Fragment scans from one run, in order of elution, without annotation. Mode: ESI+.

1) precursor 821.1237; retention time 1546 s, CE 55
123.9146 88
246.8821 83
317.2787 90
330.9414 100
684.4377 84

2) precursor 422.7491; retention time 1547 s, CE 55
52.3252 76
54.0952 68
66.4958 76
68.3737 72
74.6947 67
74.8693 70
75.8253 74
99.4222 93
173.5043 87
183.0310 86
189.4118 86
227.8447 89
228.3486 81
305.8759 100

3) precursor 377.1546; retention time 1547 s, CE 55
91.9849 92
102.2588 85
102.6244 90
107.8107 93
153.2672 100
163.9761 91
234.8265 95

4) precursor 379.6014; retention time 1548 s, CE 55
54.2375 85
87.3181 95
89.3594 82
146.3702 92
297.6729 100
368.9778 95

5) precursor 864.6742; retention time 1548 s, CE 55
98.8657 90
126.9915 86
139.9320 100
381.7147 93

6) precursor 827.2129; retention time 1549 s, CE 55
64.0858 70
91.9888 90
102.9083 82
120.8708 83
348.4030 100
402.7782 89

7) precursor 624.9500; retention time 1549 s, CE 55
126.0102 71
140.8616 81
389.3144 100
420.8321 81

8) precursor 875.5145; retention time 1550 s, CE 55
79.0793 71
132.0558 83
335.2074 94
576.9125 100

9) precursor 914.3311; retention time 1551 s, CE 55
167.9111 84
334.9261 100
408.2313 91
429.9117 97
443.3456 91
477.3391 99

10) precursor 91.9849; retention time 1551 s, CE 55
66.4994 85
88.0341 100

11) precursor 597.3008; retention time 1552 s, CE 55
58.6338 70
67.1528 80
107.3436 95
159.4894 83
292.9701 100
456.7453 88

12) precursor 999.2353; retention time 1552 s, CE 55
260.2035 83
323.7877 85
371.3960 82
740.2549 100
800.2734 91
916.8287 98

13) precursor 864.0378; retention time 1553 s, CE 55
71.0401 80
198.8961 80
302.7385 100
384.3256 86

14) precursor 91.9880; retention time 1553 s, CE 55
50.7529 84
53.5076 83
59.4190 97
60.5756 100
63.0679 89
75.8600 94
78.4704 94

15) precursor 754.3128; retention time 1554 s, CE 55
53.0597 76
103.9103 80
214.1729 83
627.6967 100
669.2672 94

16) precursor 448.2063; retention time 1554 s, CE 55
55.1372 66
59.2219 64
66.9341 78
67.6081 74
86.2620 84
87.1577 77
111.8004 97
116.8013 86
117.0971 79
120.4131 77
166.3151 78
169.0561 80
253.5754 100
313.6443 79

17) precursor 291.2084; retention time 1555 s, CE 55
58.1722 77
69.7599 86
84.6904 100
100.7686 88
107.3421 83
234.7996 99

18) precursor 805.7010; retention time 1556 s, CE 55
62.8466 82
65.8279 83
77.2492 86
80.0466 100
87.4909 89
106.8362 86
175.9198 77
212.1062 92

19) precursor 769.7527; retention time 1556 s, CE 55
83.8851 70
176.9560 80
229.7677 100
487.2809 89
573.9911 95

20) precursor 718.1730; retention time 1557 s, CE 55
50.7462 67
71.7933 67
75.6294 81
125.9564 100
253.3022 92
600.1539 97

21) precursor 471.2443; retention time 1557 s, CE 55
55.0228 76
72.9673 98
91.1220 81
170.1080 87
177.0074 100
193.9959 95
377.4305 91

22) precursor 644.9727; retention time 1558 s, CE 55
81.0601 88
94.9075 100
113.8739 100
223.0921 98

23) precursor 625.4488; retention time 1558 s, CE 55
54.0903 68
61.4061 70
64.9738 79
70.8061 67
80.6550 75
92.4036 79
115.5610 90
205.5935 100
299.0774 94
357.8033 82

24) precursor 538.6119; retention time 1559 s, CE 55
57.9860 73
78.0636 83
79.1025 73
92.8696 99
145.8770 100
244.0129 89
286.8752 87

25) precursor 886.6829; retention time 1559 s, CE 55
70.9174 70
76.7290 81
84.5089 80
88.9158 89
122.3436 84
134.2298 97
138.4819 83
178.4988 100
880.3620 97

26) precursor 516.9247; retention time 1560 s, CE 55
87.9694 85
184.2225 85
254.0567 100
260.2397 84
309.2294 83
508.6017 88

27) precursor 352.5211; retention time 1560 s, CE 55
53.6136 65
58.3169 70
75.2296 71
92.8984 91
94.4145 75
98.0577 100
101.7847 71
199.9157 80

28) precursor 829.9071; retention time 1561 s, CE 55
77.1109 81
194.1424 93
389.0196 96
419.3298 98
547.8826 100

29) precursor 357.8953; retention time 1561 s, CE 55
123.1665 100
142.0665 93
175.1636 88
201.9115 99

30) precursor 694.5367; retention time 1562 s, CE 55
66.8811 82
70.9254 78
88.1492 90
95.6041 85
95.8359 79
97.6121 93
111.5619 100
342.2722 92

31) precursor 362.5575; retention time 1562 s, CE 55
66.0405 89
110.5560 85
134.7791 88
136.3540 91
140.0994 100

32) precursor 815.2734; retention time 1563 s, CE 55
58.9742 67
69.0834 75
70.0171 68
126.0958 87
131.9046 81
340.7689 77
688.9459 100

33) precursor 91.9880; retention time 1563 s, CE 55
55.7735 81
56.8101 90
78.2995 100
87.0051 94

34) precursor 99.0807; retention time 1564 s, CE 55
50.3925 67
79.7083 100
84.7008 73
85.4367 75
85.5255 76
86.1255 77
89.5279 77
90.0980 78

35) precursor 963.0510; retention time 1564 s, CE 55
524.1495 90
537.5085 87
717.1705 92
926.8840 100

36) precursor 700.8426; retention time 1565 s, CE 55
57.2226 84
58.3980 84
64.8487 80
66.4563 85
75.2364 86
93.3021 92
93.3079 100
113.5630 97
205.8552 97
218.5490 90
239.7533 98
242.8422 90

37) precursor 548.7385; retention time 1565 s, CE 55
71.9082 73
258.7719 81
359.4258 90
511.3153 100

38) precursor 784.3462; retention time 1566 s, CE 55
67.1127 69
67.2840 75
67.3657 71
172.1442 76
465.2071 100
745.9942 91

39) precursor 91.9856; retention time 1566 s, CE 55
70.8333 90
83.4743 100

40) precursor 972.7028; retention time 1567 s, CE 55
121.9478 84
344.0984 94
703.7751 100
897.6959 99

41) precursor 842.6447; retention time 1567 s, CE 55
147.8845 93
181.0734 67
238.8054 100
387.7772 72
597.8174 92

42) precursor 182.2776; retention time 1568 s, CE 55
50.0130 73
51.4510 86
51.6559 76
53.6780 70
56.6864 92
60.7071 87
61.2329 86
99.0895 90
112.2292 100
115.4161 75
174.1231 89

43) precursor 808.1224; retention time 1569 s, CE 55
143.1718 77
198.9309 80
425.1093 100
785.9755 90

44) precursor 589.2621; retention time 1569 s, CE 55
65.8782 72
187.3502 84
421.5937 100
466.1855 87

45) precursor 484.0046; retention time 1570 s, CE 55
53.2240 85
70.0043 89
75.5614 90
94.8319 80
103.2106 76
113.5751 86
125.3662 82
130.5124 81
132.3130 94
161.5032 83
180.3441 94
187.9302 86
348.5680 100
438.2198 79

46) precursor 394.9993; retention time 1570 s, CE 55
53.2384 70
76.4447 96
116.3590 96
117.0457 99
216.6924 100

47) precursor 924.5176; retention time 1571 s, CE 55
171.2201 82
614.6559 100
726.6967 93
906.5851 82

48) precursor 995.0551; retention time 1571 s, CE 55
83.1160 94
141.9855 96
218.1433 91
317.2350 86
587.9186 100
753.1986 92
992.8674 92

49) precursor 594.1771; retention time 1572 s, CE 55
134.9668 99
141.1211 100
145.1471 84
422.2662 93

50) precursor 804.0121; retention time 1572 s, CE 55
242.7604 94
278.1472 100
498.0544 95
752.3352 96

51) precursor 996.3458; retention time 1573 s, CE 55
210.1409 95
244.2090 87
257.8144 100
258.7121 89
261.1009 83
424.1168 85
492.1475 93
908.3090 96

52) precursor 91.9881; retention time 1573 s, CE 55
57.4668 92
60.2688 100

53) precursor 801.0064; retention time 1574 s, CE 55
57.0817 87
63.8960 72
170.7913 89
218.0361 100

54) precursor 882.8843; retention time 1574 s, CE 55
71.8883 73
197.9275 79
225.2652 95
285.2059 77
827.8240 100
844.7576 86

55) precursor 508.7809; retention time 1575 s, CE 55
68.4666 95
69.7234 75
78.7978 74
81.8460 96
88.6037 73
137.5255 81
143.7529 100
207.9898 93

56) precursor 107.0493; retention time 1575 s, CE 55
64.4440 84
88.7987 100

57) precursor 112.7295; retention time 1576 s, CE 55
51.1601 75
53.4858 78
54.0119 75
63.6093 86
65.7946 87
76.1365 100
85.0927 99
95.8492 91

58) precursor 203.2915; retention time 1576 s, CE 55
50.5728 77
61.9403 78
65.4312 83
79.6210 100
90.1026 85
95.9247 97

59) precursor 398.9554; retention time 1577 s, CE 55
69.3534 90
91.7285 90
103.0491 100
108.9364 86
112.6282 79
308.2516 80

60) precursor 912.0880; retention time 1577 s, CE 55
66.1520 71
71.5734 66
92.7872 83
97.6021 75
127.3370 71
136.4184 82
272.4354 88
303.2292 100
645.5543 86

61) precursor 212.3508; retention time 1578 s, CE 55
54.0277 90
66.7505 99
82.7879 100
87.6777 99

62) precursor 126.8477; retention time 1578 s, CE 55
50.0717 74
52.9280 80
88.3811 91
103.0527 99
116.6524 100

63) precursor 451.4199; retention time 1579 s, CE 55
50.0330 64
67.0831 92
246.0939 80
334.3225 77
346.3612 100
442.4413 92

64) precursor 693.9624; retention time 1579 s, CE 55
71.9877 83
211.2457 95
254.8682 89
332.9060 99
334.3470 100
351.3433 99

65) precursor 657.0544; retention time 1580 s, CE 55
61.9710 81
175.8115 90
199.0982 88
222.0223 77
301.9085 82
395.4570 100
432.7220 96
449.1430 86
468.2034 91

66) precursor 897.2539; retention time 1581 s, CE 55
89.9797 91
255.2048 84
272.2513 83
286.8204 88
553.1800 100
593.1846 93

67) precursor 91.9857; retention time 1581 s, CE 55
51.2482 99
58.6137 100
64.4784 88
66.4732 91

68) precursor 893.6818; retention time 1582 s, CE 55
87.2609 67
91.4323 72
120.3651 77
143.8357 76
146.5461 100
226.1773 78
481.7120 87

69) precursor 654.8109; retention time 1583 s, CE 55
65.9168 88
83.1084 95
92.1200 97
237.7275 92
329.6745 94
333.1684 100

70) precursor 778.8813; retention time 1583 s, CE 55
76.8975 75
151.9040 80
152.0000 75
493.8137 100

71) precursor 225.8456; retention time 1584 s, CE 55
51.1619 88
51.7095 78
67.4918 93
83.7182 99
84.2629 97
109.4930 90
113.9392 94
164.6598 95
180.5968 89
180.9700 86
198.8293 100
223.3399 92

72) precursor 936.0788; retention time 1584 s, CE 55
88.9148 80
112.9042 92
150.1973 100
483.3244 84

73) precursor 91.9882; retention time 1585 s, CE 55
50.5895 85
58.0400 97
70.6024 100

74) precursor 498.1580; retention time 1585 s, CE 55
60.6882 99
95.4172 75
102.9574 81
118.0649 90
127.1612 87
158.5600 100
237.4434 98

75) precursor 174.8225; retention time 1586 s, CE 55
52.5013 92
60.1187 88
103.5814 95
124.1954 100
124.2550 98

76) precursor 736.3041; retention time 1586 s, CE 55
68.1016 70
81.0764 75
104.0427 92
308.7604 93
559.4122 100

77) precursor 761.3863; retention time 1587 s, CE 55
122.9775 75
142.8151 77
431.3897 83
443.0700 75
455.4415 68
528.8629 100

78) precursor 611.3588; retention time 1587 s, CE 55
69.0999 77
179.1199 88
188.8230 74
202.9205 77
248.2793 100
283.7904 82
385.6554 86

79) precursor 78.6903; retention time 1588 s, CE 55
50.5999 86
50.7452 78
60.0086 100
67.4817 95

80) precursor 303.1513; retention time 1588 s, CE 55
51.8815 62
53.3860 62
54.1148 58
56.6673 58
75.7034 62
85.9001 62
93.3500 64
102.0688 68
123.8016 84
125.6276 64
125.9605 66
176.6057 67
206.6708 100
293.3724 71

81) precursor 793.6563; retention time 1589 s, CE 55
59.8869 61
59.9528 75
88.9019 70
167.8479 88
412.0359 82
768.5092 100

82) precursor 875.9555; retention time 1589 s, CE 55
73.4475 75
73.5637 67
98.3883 69
127.1882 77
534.3658 100
785.9288 80

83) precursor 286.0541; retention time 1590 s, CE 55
80.9422 82
168.9799 96
231.0851 100
269.3395 91

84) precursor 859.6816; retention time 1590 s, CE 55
189.0349 71
406.4860 80
510.9845 80
740.4391 100

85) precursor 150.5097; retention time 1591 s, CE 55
51.9594 76
57.5907 94
61.7448 79
74.0093 83
74.3730 100
79.8098 81

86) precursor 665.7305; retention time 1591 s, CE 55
71.4213 99
95.9989 87
121.2505 98
135.5770 99
137.5489 87
189.9804 90
563.5087 100

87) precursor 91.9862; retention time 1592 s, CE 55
57.5122 100
67.2854 95
74.9179 97

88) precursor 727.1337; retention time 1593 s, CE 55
52.9389 73
52.9980 88
218.8561 87
245.0177 91
260.2839 92
300.1741 86
456.3556 90
504.2552 88
609.2880 100

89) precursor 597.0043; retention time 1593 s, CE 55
80.0437 77
112.8534 80
218.0374 97
420.0602 100
535.9057 88

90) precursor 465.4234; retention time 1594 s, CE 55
52.5961 61
55.4153 75
55.6111 64
62.6600 69
95.2549 75
95.6332 72
389.6581 100

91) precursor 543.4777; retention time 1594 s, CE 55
54.1870 69
54.2320 77
62.7741 76
98.6521 92
116.3297 95
263.6212 96
393.3937 94
449.0024 100

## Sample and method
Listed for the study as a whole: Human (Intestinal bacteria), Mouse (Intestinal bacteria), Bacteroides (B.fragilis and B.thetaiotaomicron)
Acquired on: Thermo Q-Exactive HF
Preparation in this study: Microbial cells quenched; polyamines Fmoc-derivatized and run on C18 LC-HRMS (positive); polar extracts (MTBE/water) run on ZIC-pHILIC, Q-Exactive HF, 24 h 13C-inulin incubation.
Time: 24 h
Treatment: 13C-labelled inulin tracer
Method: Fmoc-derivatization-LC-HRMS
Material: culture medium supernatant
Title: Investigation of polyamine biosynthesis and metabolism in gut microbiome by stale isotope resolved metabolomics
